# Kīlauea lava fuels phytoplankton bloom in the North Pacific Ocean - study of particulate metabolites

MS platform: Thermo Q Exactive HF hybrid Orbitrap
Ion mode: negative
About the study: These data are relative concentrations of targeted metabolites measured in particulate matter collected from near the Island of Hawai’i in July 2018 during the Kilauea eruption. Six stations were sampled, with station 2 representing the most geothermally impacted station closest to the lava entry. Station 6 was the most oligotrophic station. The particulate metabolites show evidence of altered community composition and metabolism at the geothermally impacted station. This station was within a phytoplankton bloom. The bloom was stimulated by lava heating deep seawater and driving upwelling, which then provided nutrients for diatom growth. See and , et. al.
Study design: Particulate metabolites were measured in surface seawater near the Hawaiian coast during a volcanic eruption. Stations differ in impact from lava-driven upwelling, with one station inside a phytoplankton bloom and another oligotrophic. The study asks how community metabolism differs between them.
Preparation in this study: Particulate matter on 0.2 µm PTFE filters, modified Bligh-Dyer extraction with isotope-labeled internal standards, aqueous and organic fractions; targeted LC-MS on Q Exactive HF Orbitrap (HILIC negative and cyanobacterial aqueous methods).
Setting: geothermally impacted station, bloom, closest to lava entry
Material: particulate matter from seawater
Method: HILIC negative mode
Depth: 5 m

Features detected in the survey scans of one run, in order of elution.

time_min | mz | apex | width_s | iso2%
2.85 | 325.1847 | 9.0e4 | 6 | -
2.87 | 98.0236 | 7.7e4 | 26 | -
2.88 | 366.0357 | 8.8e4 | 13 | -
2.90 | 154.9979 | 1.4e5 | 6 | -
2.90 | 194.9395 | 9.0e4 | 12 | -
2.90 | 411.0906 | 6.9e4 | 13 | -
2.95 | 61.1146 | 3.7e5 | 19 | -
2.95 | 357.0621 | 1.8e5 | 35 | -
2.95 | 473.2833 | 1.3e5 | 137 | -
2.96 | 280.2649 | 9.4e4 | 38 | -
2.96 | 171.0236 | 5.6e4 | 8 | -
2.98 | 98.9547 | 9.6e4 | 11 | -
2.98 | 117.0911 | 7.1e4 | 11 | -
2.99 | 117.0183 | 6.8e4 | 25 | -
3.01 | 336.0803 | 8.4e4 | 7 | -
3.02 | 562.8745 | 2.5e5 | 11 | -
3.02 | 340.9082 | 1.2e5 | 38 | -
3.02 | 102.0549 | 1.2e5 | 4 | -
3.02 | 79.9562 | 1.0e5 | 16 | -
3.04 | 126.9862 | 1.7e5 | 13 | -
3.04 | 61.0106 | 1.6e5 | 21 | -
3.04 | 429.8403 | 1.0e5 | 16 | -
3.04 | 328.9062 | 9.3e4 | 10 | -
3.04 | 298.9569 | 9.0e4 | 8 | -
3.04 | 122.0319 | 4.9e4 | 9 | -
3.07 | 651.8078 | 1.3e5 | 10 | -
3.08 | 508.7700 | 1.3e5 | 15 | -
3.10 | 143.0705 | 9.4e4 | 21 | -
3.10 | 411.0903 | 9.1e4 | 17 | -
3.10 | 129.0548 | 6.7e4 | 9 | -
3.13 | 417.8388 | 2.2e5 | 32 | -
3.13 | 296.7633 | 1.9e5 | 11 | -
3.13 | 419.8371 | 1.7e5 | 33 | -
3.13 | 206.8643 | 1.0e5 | 10 | -
3.14 | 283.8016 | 3.3e5 | 12 | -
3.14 | 615.6683 | 1.6e5 | 13 | -
3.14 | 372.7346 | 1.4e5 | 9 | -
3.14 | 387.6942 | 1.1e5 | 9 | -
3.14 | 89.9399 | 1.0e5 | 21 | -
3.14 | 297.8019 | 9.8e4 | 8 | -
3.14 | 405.6605 | 6.9e4 | 10 | -
3.16 | 169.8333 | 2.5e5 | 35 | -
3.16 | 103.0389 | 2.2e5 | 70 | -
3.16 | 132.9284 | 1.6e5 | 10 | -
3.16 | 227.7487 | 1.5e5 | 52 | -
3.16 | 136.8621 | 1.2e5 | 13 | -
3.16 | 617.6662 | 1.2e5 | 12 | -
3.16 | 316.7269 | 1.0e5 | 6 | -
3.17 | 307.7616 | 3.5e5 | 11 | -
3.17 | 115.9323 | 2.6e5 | 11 | -
3.17 | 221.8004 | 2.5e5 | 10 | -
3.17 | 134.8642 | 2.4e5 | 33 | -
3.17 | 209.0452 | 2.4e5 | 17 | -
3.17 | 60.9567 | 1.8e5 | 14 | -
3.17 | 60.9663 | 1.8e5 | 8 | -
3.17 | 376.7310 | 1.5e5 | 12 | -
3.17 | 570.5640 | 1.4e5 | 8 | -
3.17 | 472.6315 | 1.3e5 | 9 | -
3.17 | 117.9304 | 1.3e5 | 13 | -
3.17 | 697.6347 | 1.2e5 | 9 | -
3.17 | 619.6651 | 1.1e5 | 5 | -
3.17 | 198.8647 | 1.1e5 | 12 | -
3.17 | 148.1123 | 1.1e5 | 21 | -
3.17 | 211.2816 | 1.1e5 | 48 | -
3.19 | 470.6677 | 3.1e5 | 7 | -
3.19 | 158.0075 | 3.1e5 | 23 | -
3.19 | 476.6620 | 2.9e5 | 7 | -
3.19 | 374.7324 | 2.6e5 | 11 | -
3.19 | 561.5985 | 2.5e5 | 6 | -
3.19 | 140.0095 | 2.4e5 | 21 | -
3.19 | 109.0397 | 2.4e5 | 7 | -
3.19 | 287.7980 | 2.3e5 | 12 | -
3.19 | 107.9330 | 2.3e5 | 15 | -
3.19 | 485.6278 | 2.2e5 | 6 | -
3.19 | 604.7052 | 2.0e5 | 8 | -
3.19 | 205.8322 | 1.9e5 | 15 | -
3.19 | 91.0290 | 1.9e5 | 6 | -
3.19 | 225.7957 | 1.6e5 | 15 | -
3.19 | 310.7338 | 1.2e5 | 11 | -
3.19 | 474.6292 | 1.1e5 | 9 | -
3.19 | 476.6275 | 9.9e4 | 8 | -
3.19 | 221.8617 | 8.6e4 | 5 | -
3.19 | 249.0985 | 6.3e4 | 7 | -
3.21 | 396.6945 | 3.7e5 | 12 | -
3.21 | 383.6984 | 3.2e5 | 10 | -
3.21 | 606.7028 | 3.0e5 | 13 | -
3.21 | 563.5967 | 2.8e5 | 7 | -
3.21 | 223.7979 | 2.7e5 | 12 | -
3.21 | 312.7315 | 2.7e5 | 8 | -
3.21 | 385.6964 | 2.6e5 | 10 | -
3.21 | 524.7377 | 2.5e5 | 13 | -
3.21 | 528.7338 | 2.4e5 | 11 | -
3.21 | 572.5623 | 1.8e5 | 7 | -
3.21 | 565.5950 | 1.6e5 | 8 | -
3.21 | 401.6640 | 1.4e5 | 10 | -
3.21 | 204.8661 | 1.4e5 | 13 | -
3.21 | 398.6924 | 1.1e5 | 8 | -
3.21 | 521.7666 | 1.0e5 | 6 | -
3.21 | 568.5659 | 7.1e4 | 7 | -
3.21 | 87.0076 | 6.2e4 | 14 | -
3.22 | 61.0170 | 2.8e5 | 9 | -
3.22 | 127.8963 | 2.5e5 | 31 | -
3.22 | 608.7013 | 2.1e5 | 13 | -
3.22 | 314.7295 | 2.1e5 | 11 | -
3.22 | 218.8279 | 2.0e5 | 8 | -
3.22 | 479.6335 | 1.4e5 | 11 | -
3.22 | 60.9755 | 1.1e5 | 36 | -
3.22 | 127.0027 | 1.0e5 | 12 | -
3.22 | 695.6364 | 9.4e4 | 8 | -
3.24 | 526.7359 | 2.9e5 | 29 | -
3.24 | 439.8007 | 2.4e5 | 32 | -
3.24 | 61.0076 | 1.0e5 | 37 | -
3.25 | 167.8360 | 2.1e5 | 36 | -
3.25 | 350.8676 | 9.7e4 | 20 | -
3.27 | 60.9671 | 1.8e5 | 16 | -
3.27 | 171.8308 | 1.7e5 | 35 | -
3.27 | 283.6293 | 9.2e4 | 68 | -
3.30 | 75.0076 | 3.4e5 | 48 | -
3.30 | 212.9375 | 8.8e4 | 19 | -
3.31 | 182.0122 | 3.5e5 | 24 | -
3.31 | 649.8093 | 1.8e5 | 29 | -
3.31 | 61.0089 | 1.3e5 | 67 | -
3.31 | 84.0079 | 1.1e5 | 63 | -
3.33 | 186.0374 | 1.6e5 | 25 | -
3.33 | 79.9562 | 1.3e5 | 34 | -
3.33 | 256.0861 | 9.4e4 | 7 | -
3.33 | 135.0350 | 6.5e4 | 8 | -
3.36 | 194.9964 | 1.4e5 | 14 | -
3.36 | 194.9396 | 1.0e5 | 36 | -
3.38 | 338.9102 | 2.4e5 | 41 | -
3.38 | 141.0005 | 2.1e5 | 24 | -
3.38 | 210.9315 | 1.1e5 | 69 | -
3.38 | 61.0073 | 9.8e4 | 24 | -
3.39 | 214.0798 | 3.4e5 | 40 | -
3.39 | 87.0076 | 5.5e4 | 4 | -
3.41 | 651.8073 | 1.9e5 | 21 | -
3.41 | 61.0359 | 1.1e5 | 7 | -
3.41 | 281.2489 | 8.1e4 | 8 | -
3.41 | 506.7722 | 7.0e4 | 5 | -
3.41 | 117.0546 | 6.1e4 | 8 | -
3.42 | 109.0396 | 2.9e5 | 4 | -
3.42 | 238.1087 | 8.4e4 | 10 | -
3.44 | 265.1482 | 1.0e5 | 110 | -
3.44 | 206.0464 | 9.1e4 | 15 | -
3.44 | 115.0390 | 6.4e4 | 7 | -
3.44 | 117.0910 | 6.0e4 | 14 | -
3.45 | 129.0548 | 7.7e4 | 13 | -
3.45 | 156.9432 | 7.5e4 | 21 | -
3.45 | 201.1241 | 7.0e4 | 7 | -
3.47 | 348.8698 | 3.8e5 | 38 | -
3.47 | 126.9040 | 2.4e5 | 9 | -
3.47 | 328.9061 | 1.2e5 | 24 | -
3.47 | 118.9259 | 9.1e4 | 12 | -
3.47 | 89.0232 | 8.4e4 | 52 | -
3.48 | 133.9908 | 2.3e5 | 14 | -
3.48 | 292.8920 | 8.8e4 | 12 | -
3.48 | 72.9919 | 8.1e4 | 5 | -
3.48 | 87.0075 | 5.7e4 | 7 | -
3.52 | 562.8745 | 2.9e5 | 15 | -
3.52 | 233.1544 | 7.7e4 | 6 | -
3.53 | 61.0359 | 1.3e5 | 15 | -
3.53 | 154.9922 | 1.1e5 | 13 | -
3.56 | 325.1852 | 1.1e5 | 4 | -
3.58 | 250.1450 | 7.4e4 | 9 | -
3.59 | 138.0187 | 8.9e4 | 25 | -
3.61 | 60.8693 | 2.9e5 | 6 | -
3.62 | 93.0334 | 2.5e5 | 10 | -
3.62 | 134.0462 | 1.4e5 | 23 | -
3.66 | 156.9957 | 1.0e5 | 8 | -
3.66 | 192.9109 | 9.1e4 | 22 | -
3.66 | 366.0358 | 9.1e4 | 20 | -
3.66 | 76.9902 | 5.7e4 | 9 | -
3.67 | 281.2488 | 8.2e4 | 7 | -
3.69 | 169.0691 | 2.9e5 | 9 | -
3.69 | 61.0079 | 1.3e5 | 43 | -
3.69 | 249.0983 | 1.1e5 | 67 | -
3.69 | 60.9735 | 1.1e5 | 56 | -
3.69 | 118.9258 | 7.8e4 | 18 | -
3.70 | 141.0741 | 1.2e5 | 6 | -
3.70 | 60.9748 | 1.1e5 | 11 | -
3.70 | 212.8725 | 7.4e4 | 21 | -
3.73 | 136.9904 | 1.2e5 | 10 | -
3.73 | 226.1084 | 7.2e4 | 12 | -
3.75 | 186.1131 | 1.3e5 | 10 | -
3.75 | 63.9995 | 1.2e5 | 14 | -
3.76 | 93.0447 | 1.2e5 | 24 | -
3.76 | 256.0861 | 1.2e5 | 101 | -
3.80 | 111.0189 | 3.5e5 | 13 | -
3.80 | 60.9567 | 2.1e5 | 37 | -
3.80 | 87.0075 | 7.3e4 | 17 | -
3.81 | 227.7470 | 1.3e5 | 39 | -
3.81 | 60.9765 | 1.1e5 | 11 | -
3.81 | 565.3600 | 1.1e5 | 25 | -
3.81 | 355.0987 | 6.8e4 | 10 | -
3.81 | 138.0187 | 6.6e4 | 8 | -
3.83 | 221.0819 | 2.0e5 | 7 | -
3.84 | 206.0464 | 1.1e5 | 46 | -
3.84 | 156.9433 | 8.6e4 | 19 | -
3.84 | 196.9030 | 6.5e4 | 19 | -
3.86 | 61.0270 | 2.0e5 | 82 | -
3.86 | 137.0347 | 1.6e5 | 32 | -
3.86 | 235.1213 | 1.5e5 | 8 | -
3.86 | 96.9837 | 9.6e4 | 87 | -
3.86 | 137.0266 | 9.3e4 | 12 | -
3.86 | 265.1481 | 8.2e4 | 12 | -
3.86 | 136.9358 | 5.5e4 | 16 | -
3.87 | 156.9958 | 9.0e4 | 10 | -
3.87 | 112.9982 | 8.6e4 | 33 | -
3.89 | 134.8937 | 1.0e5 | 32 | -
3.89 | 129.0911 | 8.4e4 | 18 | -
3.90 | 212.9372 | 8.4e4 | 14 | -
3.92 | 447.2971 | 2.1e5 | 9 | -
3.92 | 238.1086 | 8.7e4 | 10 | -
3.94 | 60.8694 | 3.2e5 | 6 | -
3.94 | 60.9769 | 1.1e5 | 23 | -
3.95 | 280.2648 | 1.1e5 | 88 | -
3.97 | 61.0167 | 1.2e5 | 7 | -
3.97 | 194.9396 | 9.4e4 | 45 | -
3.97 | 148.1123 | 5.8e4 | 10 | -
3.98 | 87.0440 | 3.5e5 | 486 | -
3.98 | 61.0090 | 1.4e5 | 19 | -
3.98 | 235.9537 | 9.1e4 | 34 | -
4.00 | 227.2014 | 1.4e5 | 40 | -
4.00 | 60.9667 | 1.1e5 | 17 | -
4.03 | 366.0358 | 1.0e5 | 36 | -
4.04 | 263.0597 | 5.9e4 | 9 | -
4.06 | 268.0715 | 1.3e5 | 10 | -
4.08 | 60.8694 | 2.9e5 | 6 | -
4.08 | 192.0523 | 2.7e5 | 16 | -
4.08 | 214.0800 | 2.6e5 | 24 | -
4.08 | 187.1082 | 7.7e4 | 9 | -
4.09 | 227.7423 | 1.1e5 | 17 | -
4.11 | 311.1692 | 9.8e4 | 47 | -
4.12 | 112.9705 | 1.6e5 | 15 | -
4.14 | 95.9511 | 1.8e5 | 12 | -
4.14 | 79.9562 | 1.4e5 | 36 | -
4.14 | 84.0079 | 1.0e5 | 88 | -
4.14 | 429.8398 | 6.2e4 | 6 | -
4.15 | 156.9433 | 7.0e4 | 28 | -
4.15 | 134.8938 | 6.0e4 | 4 | -
4.17 | 105.9349 | 2.0e5 | 29 | -
4.17 | 227.7448 | 1.3e5 | 12 | -
4.17 | 350.8675 | 6.6e4 | 14 | -
4.18 | 294.8001 | 2.5e5 | 14 | -
4.18 | 194.8682 | 1.6e5 | 16 | -
4.18 | 127.8963 | 1.5e5 | 33 | -
4.18 | 167.8360 | 1.3e5 | 32 | -
4.20 | 435.8052 | 2.5e5 | 17 | -
4.20 | 301.7678 | 1.8e5 | 16 | -
4.20 | 238.1087 | 8.7e4 | 26 | -
4.20 | 137.0265 | 5.0e4 | 6 | -
4.21 | 207.8651 | 2.9e5 | 14 | -
4.21 | 439.8009 | 1.4e5 | 25 | -
4.21 | 61.0102 | 1.3e5 | 40 | -
4.21 | 651.8079 | 1.1e5 | 40 | -
4.21 | 524.7379 | 1.0e5 | 7 | -
4.23 | 303.7657 | 2.8e5 | 13 | -
4.23 | 107.0352 | 2.7e5 | 7 | -
4.23 | 132.8669 | 2.6e5 | 23 | -
4.23 | 216.8302 | 2.6e5 | 18 | -
4.23 | 430.8356 | 2.5e5 | 19 | -
4.23 | 515.7721 | 1.6e5 | 8 | -
4.23 | 134.8644 | 1.4e5 | 21 | -
4.23 | 60.9733 | 1.3e5 | 24 | -
4.23 | 107.9331 | 1.1e5 | 18 | -
4.23 | 109.0397 | 9.8e4 | 7 | -
4.23 | 519.7688 | 9.2e4 | 17 | -
4.23 | 281.2489 | 7.7e4 | 19 | -
4.23 | 91.0290 | 7.4e4 | 8 | -
4.23 | 132.9284 | 6.8e4 | 6 | -
4.24 | 60.8694 | 3.3e5 | 11 | -
4.24 | 562.8746 | 3.2e5 | 29 | -
4.24 | 292.8021 | 2.1e5 | 13 | -
4.24 | 649.8097 | 1.4e5 | 13 | -
4.24 | 296.7983 | 1.4e5 | 16 | -
4.24 | 526.7358 | 1.0e5 | 14 | -
4.26 | 346.8722 | 3.6e5 | 34 | -
4.26 | 437.8030 | 2.6e5 | 23 | -
4.26 | 517.7701 | 1.7e5 | 17 | -
4.26 | 305.7638 | 1.7e5 | 11 | -
4.26 | 417.8387 | 1.1e5 | 29 | -
4.26 | 419.8373 | 9.7e4 | 16 | -
4.26 | 110.9570 | 6.1e4 | 10 | -
4.28 | 61.1147 | 3.8e5 | 54 | -
4.28 | 61.0168 | 1.7e5 | 18 | -
4.28 | 115.9386 | 1.4e5 | 18 | -
4.29 | 61.0275 | 1.6e5 | 25 | -
4.31 | 136.8619 | 6.7e4 | 11 | -
4.32 | 125.8992 | 3.4e5 | 25 | -
4.32 | 63.9996 | 7.2e4 | 6 | -
4.32 | 167.0534 | 6.5e4 | 12 | -
4.34 | 338.9099 | 2.0e5 | 30 | -
4.34 | 130.9302 | 7.9e4 | 44 | -
4.34 | 94.0287 | 7.2e4 | 10 | -
4.35 | 150.0855 | 8.7e4 | 11 | -
4.37 | 348.8699 | 3.2e5 | 35 | -
4.37 | 196.8664 | 1.3e5 | 17 | -
4.37 | 61.0173 | 1.2e5 | 15 | -
4.38 | 226.1086 | 5.6e4 | 6 | -
4.40 | 60.9475 | 1.7e5 | 40 | -
4.40 | 154.0865 | 1.5e5 | 33 | -
4.40 | 61.0361 | 1.4e5 | 15 | -
4.40 | 60.9670 | 1.0e5 | 27 | -
4.40 | 117.0183 | 8.0e4 | 22 | -
4.41 | 60.9743 | 1.1e5 | 30 | -
4.41 | 129.0911 | 8.4e4 | 20 | -
4.43 | 60.9761 | 1.4e5 | 28 | -
4.43 | 61.0084 | 1.2e5 | 38 | -
4.44 | 107.9331 | 9.3e4 | 23 | -
4.44 | 310.9023 | 5.9e4 | 7 | -
4.44 | 157.0499 | 5.5e4 | 10 | -
4.46 | 109.0396 | 2.2e5 | 5 | -
4.46 | 329.0856 | 6.9e4 | 13 | -
4.46 | 135.0435 | 6.6e4 | 21 | -
4.47 | 185.0119 | 8.0e4 | 12 | -
4.49 | 265.1483 | 1.3e5 | 57 | -
4.49 | 288.0719 | 1.0e5 | 18 | -
4.50 | 140.0095 | 1.4e5 | 25 | -
4.50 | 325.1849 | 9.5e4 | 58 | -
4.50 | 281.2489 | 6.5e4 | 14 | -
4.52 | 227.7432 | 1.2e5 | 17 | -
4.52 | 312.0955 | 9.5e4 | 19 | -
4.52 | 304.0634 | 9.5e4 | 26 | -
4.54 | 302.0665 | 2.6e5 | 23 | -
4.54 | 249.0981 | 9.9e4 | 9 | -
4.54 | 156.9956 | 8.1e4 | 8 | -
4.54 | 124.9904 | 7.4e4 | 48 | -
4.55 | 266.0897 | 1.5e5 | 18 | -
4.55 | 63.9996 | 9.5e4 | 7 | -
4.55 | 112.9981 | 6.5e4 | 10 | -
4.55 | 212.0175 | 5.6e4 | 6 | -
4.57 | 60.8695 | 2.8e5 | 9 | -
4.57 | 61.0022 | 2.3e5 | 7 | -
4.58 | 60.9566 | 2.2e5 | 20 | -
4.60 | 106.9797 | 1.1e5 | 16 | -
4.61 | 74.9926 | 2.6e5 | 9 | -
4.61 | 87.0076 | 2.2e5 | 29 | -
4.61 | 340.9081 | 1.1e5 | 44 | -
4.63 | 135.0496 | 2.0e5 | 25 | -
4.63 | 61.0106 | 8.8e4 | 6 | -
4.64 | 139.0314 | 1.3e5 | 16 | -
4.64 | 215.0921 | 1.2e5 | 38 | -
4.64 | 211.2817 | 5.9e4 | 7 | -
4.66 | 74.9926 | 3.5e5 | 39 | -
4.66 | 284.2680 | 2.9e5 | 232 | -
4.67 | 226.1084 | 6.1e4 | 13 | -
4.69 | 210.9315 | 1.1e5 | 41 | -
4.69 | 129.0546 | 6.5e4 | 6 | -
4.69 | 129.0911 | 6.3e4 | 18 | -
4.70 | 61.0075 | 1.3e5 | 33 | -
4.70 | 227.7421 | 1.2e5 | 27 | -
4.70 | 311.1692 | 8.1e4 | 15 | -
4.70 | 239.1129 | 6.1e4 | 19 | -
4.70 | 196.9027 | 4.6e4 | 6 | -
4.72 | 60.9762 | 8.3e4 | 7 | -
4.74 | 212.9374 | 1.0e5 | 33 | -
4.74 | 134.8937 | 7.3e4 | 35 | -
4.75 | 115.0390 | 1.4e5 | 63 | -
4.75 | 112.9982 | 7.9e4 | 16 | -
4.75 | 221.0820 | 5.4e4 | 7 | -
4.77 | 60.9566 | 1.8e5 | 28 | -
4.77 | 137.0266 | 6.8e4 | 23 | -
4.78 | 60.8693 | 3.8e5 | 5 | -
4.78 | 124.9903 | 8.8e4 | 8 | -
4.78 | 118.9258 | 7.4e4 | 34 | -
4.80 | 208.9343 | 2.4e5 | 50 | -
4.80 | 164.0346 | 1.0e5 | 44 | -
4.81 | 94.0287 | 8.2e4 | 16 | -
4.81 | 238.1086 | 7.7e4 | 13 | -
4.81 | 274.0937 | 7.2e4 | 11 | -
4.81 | 91.0290 | 6.1e4 | 11 | -
4.81 | 211.2817 | 6.0e4 | 10 | -
4.81 | 117.0183 | 5.1e4 | 9 | -
4.83 | 214.0807 | 2.7e5 | 13 | -
4.83 | 212.8723 | 8.0e4 | 11 | -
4.83 | 148.1123 | 5.3e4 | 11 | -
4.84 | 292.8919 | 1.4e5 | 24 | -
4.84 | 60.9670 | 1.2e5 | 48 | -
4.84 | 156.9432 | 8.3e4 | 29 | -
4.84 | 192.9109 | 8.1e4 | 43 | -
4.84 | 233.1547 | 7.3e4 | 4 | -
4.86 | 60.8695 | 3.4e5 | 6 | -
4.86 | 89.0232 | 9.5e4 | 88 | -
4.87 | 61.0030 | 1.8e5 | 19 | -
4.87 | 76.9902 | 6.9e4 | 20 | -
4.89 | 61.0270 | 2.0e5 | 28 | -
4.89 | 226.1086 | 8.6e4 | 8 | -
4.89 | 61.0072 | 8.1e4 | 8 | -
4.91 | 194.0756 | 3.5e5 | 42 | -
4.91 | 196.8662 | 6.2e4 | 6 | -
4.92 | 174.9541 | 1.3e5 | 27 | -
4.92 | 150.0854 | 1.1e5 | 32 | -
4.92 | 229.1443 | 8.3e4 | 24 | -
4.92 | 156.9957 | 6.4e4 | 9 | -
4.97 | 173.9568 | 1.8e5 | 35 | -
4.97 | 206.0464 | 8.6e4 | 15 | -
4.97 | 124.9904 | 7.7e4 | 7 | -
5.00 | 185.0031 | 7.5e4 | 13 | -
5.01 | 213.0118 | 7.2e4 | 6 | -
5.03 | 96.9764 | 3.6e5 | 286 | -
